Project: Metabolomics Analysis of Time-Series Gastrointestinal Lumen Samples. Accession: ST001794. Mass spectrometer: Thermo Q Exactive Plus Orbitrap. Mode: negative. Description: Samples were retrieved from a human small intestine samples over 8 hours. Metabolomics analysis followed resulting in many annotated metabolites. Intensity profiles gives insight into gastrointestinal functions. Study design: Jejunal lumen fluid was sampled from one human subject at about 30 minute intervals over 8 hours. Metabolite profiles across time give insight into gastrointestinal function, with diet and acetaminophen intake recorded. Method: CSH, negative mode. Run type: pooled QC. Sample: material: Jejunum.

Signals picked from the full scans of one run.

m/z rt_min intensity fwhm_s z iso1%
118.9678 0.79 1.1e5 2 - -
212.0203 0.80 7.6e5 2 - -
374.8929 0.80 2.0e5 17 - -
137.0257 0.81 2.8e5 3 - -
414.8857 0.82 1.5e5 15 - -
137.0258 0.83 3.3e5 5 - -
116.9707 0.84 1.8e5 17 - -
213.1350 0.84 1.2e5 3 - -
293.1780 0.84 6.8e5 3 1 17
735.3789 0.84 2.8e5 4 - -
352.9277 0.84 1.4e5 4 - -
211.2263 0.85 1.4e5 5 - -
370.8670 0.85 1.1e5 8 - -
711.3345 0.86 1.1e5 4 - -
358.1498 0.86 1.6e5 5 - -
271.2267 0.86 1.4e5 5 - -
736.3823 0.86 1.2e5 4 - -
256.9557 0.86 1.1e5 2 - -
212.1271 0.87 7.2e5 4 - -
202.9858 0.87 1.4e5 10 - -
236.9700 0.87 1.2e5 3 - -
312.8967 0.87 1.1e5 3 - -
600.3287 0.88 1.4e5 4 - -
499.1477 0.89 2.2e5 5 - -
576.3284 0.89 4.4e5 5 1 31
310.9007 0.89 2.7e5 29 - -
571.2866 0.89 2.6e5 4 - -
212.0958 0.89 2.0e5 5 - -
474.8513 0.89 1.2e5 2 - -
201.0240 0.89 1.2e5 9 - -
527.3163 0.89 1.2e5 4 - -
212.0195 0.91 9.1e5 4 - -
292.8902 0.91 3.3e5 38 - -
478.2918 0.91 2.9e5 3 - -
194.9045 0.91 1.2e5 7 - -
526.3126 0.92 4.6e5 4 - -
298.2455 0.92 1.9e5 5 - -
137.0257 0.93 3.5e5 4 - -
396.9290 0.93 1.9e5 7 - -
144.9729 0.94 2.2e5 38 - -
313.2371 0.94 1.4e5 3 - -
435.3322 0.94 1.5e5 3 - -
434.8595 0.95 1.2e5 11 - -
212.0137 0.96 7.4e5 3 - -
233.9227 0.96 2.5e5 38 - -
212.0991 0.96 1.5e5 8 - -
212.0446 0.96 1.4e5 4 - -
597.3028 0.97 1.3e5 3 - -
314.9264 0.97 3.1e5 18 - -
212.9260 0.97 3.0e5 7 - -
212.0505 0.97 1.8e5 6 - -
137.0257 0.98 3.2e5 2 - -
135.0340 0.98 2.0e5 12 - -
240.8694 0.99 1.4e5 15 - -
271.1692 0.99 1.2e5 4 - -
638.3295 1.00 1.7e5 1 - -
249.1849 1.00 1.3e5 3 - -
415.2241 1.00 1.1e5 3 - -
210.9302 1.00 6.6e5 49 - -
353.2111 1.00 1.4e5 3 - -
238.8690 1.00 1.1e5 22 - -
483.2709 1.01 1.0e6 4 1 30
307.1934 1.01 3.8e5 3 - -
369.2391 1.01 3.5e5 27 - -
114.9345 1.01 2.3e5 5 - -
626.3447 1.02 8.2e5 4 1 32
135.0342 1.02 2.4e5 11 - -
236.9150 1.02 1.7e5 8 - -
538.3128 1.02 1.2e5 5 - -
290.9029 1.02 1.1e5 4 - -
337.2039 1.03 3.7e5 5 - -
444.3099 1.03 1.8e5 4 - -
116.9268 1.03 1.7e5 13 - -
213.0208 1.03 1.3e5 9 - -
156.9418 1.04 3.4e5 51 - -
480.3787 1.04 2.8e5 5 - -
819.3971 1.04 3.8e5 5 1 41
456.3343 1.04 3.5e5 5 1 30
388.2511 1.04 1.8e5 4 - -
724.3820 1.04 1.4e5 5 - -
233.1535 1.05 2.9e5 4 - -
298.2456 1.05 1.6e5 7 - -
212.0513 1.06 2.1e5 13 - -
740.3686 1.06 1.9e5 5 - -
759.3763 1.06 1.6e5 5 - -
304.2132 1.06 1.6e5 5 - -
178.9435 1.06 1.4e5 7 - -
723.3785 1.07 3.9e5 5 - -
443.2995 1.07 2.1e5 4 - -
588.3288 1.07 1.4e5 5 - -
573.3257 1.07 6.5e5 3 1 37
139.0053 1.07 4.1e5 4 - -
299.2577 1.07 3.7e5 8 - -
114.9346 1.07 2.6e5 22 - -
564.3288 1.07 1.9e5 3 - -
141.9808 1.07 1.5e5 14 - -
309.1825 1.07 1.2e5 3 - -
116.0237 1.07 1.2e5 4 - -
333.2270 1.08 8.8e5 3 1 20
549.2815 1.08 7.3e5 4 1 34
368.2453 1.08 2.4e5 4 - -
513.3048 1.08 1.8e5 3 - -
332.2691 1.08 1.5e5 6 - -
660.3471 1.08 1.1e5 2 - -
509.2864 1.09 2.6e5 6 - -
212.0201 1.10 8.4e5 2 - -
431.2993 1.10 1.5e5 3 - -
213.1343 1.10 1.3e5 18 - -
142.9772 1.10 5.5e5 44 - -
609.2703 1.10 1.1e5 2 - -
411.3326 1.11 2.2e5 3 - -
414.8862 1.11 1.4e5 3 - -
540.3286 1.13 6.6e5 4 1 30
137.0258 1.13 4.5e5 19 - -
209.9330 1.13 1.8e5 5 - -
200.9484 1.14 2.3e5 23 - -
201.9479 1.14 1.8e5 30 - -
171.1374 1.14 1.5e5 9 - -
482.2872 1.14 1.5e5 4 - -
221.1533 1.14 1.2e5 2 - -
234.8707 1.14 1.2e5 7 - -
202.9442 1.15 5.9e5 41 - -
275.2006 1.15 2.4e5 4 - -
429.2839 1.15 1.6e5 5 - -
426.2996 1.15 1.2e5 3 - -
282.2506 1.15 1.2e5 3 - -
551.2790 1.15 1.1e5 2 - -
279.2316 1.15 1.1e5 6 - -
464.2763 1.16 9.2e5 4 1 28
212.1343 1.16 4.0e5 2 - -
212.9258 1.16 2.5e5 4 - -
211.1325 1.16 1.9e5 3 - -
211.2263 1.16 1.9e5 5 - -
405.2397 1.16 1.8e5 4 - -
381.2301 1.16 2.9e5 5 - -
504.3074 1.16 2.2e5 3 - -
262.0198 1.16 1.8e5 17 - -
500.2764 1.16 1.2e5 4 - -
580.3242 1.16 1.1e5 3 - -
367.2424 1.17 9.8e5 27 - -
564.3287 1.17 4.2e5 4 1 32
660.3476 1.17 3.1e5 4 1 19
298.2455 1.17 2.8e5 5 - -
554.2994 1.17 1.6e5 3 - -
232.9780 1.19 5.6e5 46 - -
213.1845 1.19 4.9e5 5 1 11
614.3289 1.19 1.5e5 3 - -
213.0888 1.19 1.4e5 26 - -
415.2238 1.19 1.3e5 3 - -
204.9400 1.19 1.3e5 8 - -
235.9720 1.19 1.1e5 9 - -
297.2421 1.19 1.0e6 6 - -
391.2241 1.19 3.8e5 5 1 25
220.0188 1.19 1.2e5 13 - -
218.0050 1.21 2.1e5 11 - -
235.9521 1.21 1.1e5 2 - -
288.9076 1.22 3.4e5 12 - -
473.2806 1.22 3.2e5 7 1 31
212.0957 1.22 1.9e5 12 - -
116.9708 1.22 1.3e5 4 - -
254.9598 1.23 2.6e5 13 - -
396.9292 1.23 1.5e5 12 - -
414.8857 1.23 1.4e5 4 - -
285.1850 1.24 2.0e5 4 - -
336.9084 1.24 1.2e5 4 - -
321.2091 1.25 6.7e5 5 1 19
437.2656 1.25 5.4e5 4 - -
135.0341 1.25 1.9e5 5 - -
299.2002 1.25 1.2e5 5 - -
268.9002 1.25 1.1e5 5 - -
604.3600 1.25 1.1e6 3 1 34
437.3478 1.25 1.0e6 4 1 30
546.2794 1.25 3.7e5 4 - -
566.3446 1.25 2.3e5 3 - -
425.2563 1.25 2.0e5 4 - -
363.2197 1.25 1.5e5 4 - -
251.2005 1.26 8.6e5 4 1 18
351.2196 1.26 3.1e5 5 1 18
325.2159 1.28 1.4e5 3 - -
299.2579 1.28 1.2e5 4 - -
121.0277 1.28 1.1e5 2 - -
173.9559 1.28 6.0e5 39 1 17
521.3102 1.28 1.8e5 3 - -
713.3947 1.28 1.3e5 3 - -
480.3074 1.28 1.3e5 2 - -
636.3468 1.28 1.2e5 3 - -
197.0471 1.28 1.1e5 5 - -
155.9452 1.29 3.8e5 39 - -
540.3286 1.29 2.3e5 3 1 22
212.0989 1.29 1.6e5 6 - -
202.9859 1.29 1.5e5 3 - -
135.0341 1.30 1.7e5 4 - -
471.3458 1.31 3.2e5 4 1 36
287.9102 1.31 1.2e5 3 - -
452.2765 1.31 2.1e5 3 - -
286.9107 1.32 6.9e5 13 - -
374.8930 1.33 1.8e5 13 - -
209.9330 1.33 1.8e5 12 - -
215.0032 1.34 3.4e5 38 - -
116.9708 1.34 1.4e5 4 - -
